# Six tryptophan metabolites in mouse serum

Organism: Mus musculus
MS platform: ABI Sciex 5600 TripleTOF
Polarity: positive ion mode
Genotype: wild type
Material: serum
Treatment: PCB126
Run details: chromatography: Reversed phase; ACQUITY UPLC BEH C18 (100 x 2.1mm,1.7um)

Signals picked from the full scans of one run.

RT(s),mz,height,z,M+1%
677,425.167,2.5e2,-,-
680,251.128,1.8e3,-,-
680,149.022,3.9e2,-,-
680,229.144,3.2e2,-,-
680,275.125,2.4e2,-,-
684,923.912,6.3e2,-,-
687,373.273,1.2e3,-,-
687,271.095,4.4e2,-,-
689,431.264,6.4e2,-,-
689,186.956,4.5e2,-,-
689,211.094,4.2e2,-,-
689,878.566,4.0e2,-,-
689,396.262,3.0e2,-,-
691,878.256,1.6e3,-,-
691,915.593,1.2e3,-,-
691,860.755,7.4e2,-,-
694,935.566,4.8e2,-,-
694,541.394,1.7e2,-,-
699,366.140,3.6e2,-,-
699,53.016,2.8e2,-,-
699,878.225,2.7e2,-,-
699,448.299,2.1e2,-,-
701,413.268,5.0e2,-,-
703,309.169,5.0e2,-,-
703,118.086,3.8e2,-,-
703,67.021,2.7e2,-,-
703,131.930,2.5e2,-,-
703,156.965,2.3e2,-,-
703,425.169,2.2e2,-,-
703,185.079,2.2e2,-,-
706,339.178,1.2e3,-,-
708,277.142,1.2e3,-,-
708,237.149,1.2e3,-,-
708,219.138,4.6e2,-,-
710,268.155,1.9e3,-,-
710,211.169,1.4e3,-,-
710,268.189,1.3e3,-,-
710,193.159,8.5e2,-,-
710,383.184,6.2e2,-,-
710,175.148,5.1e2,-,-
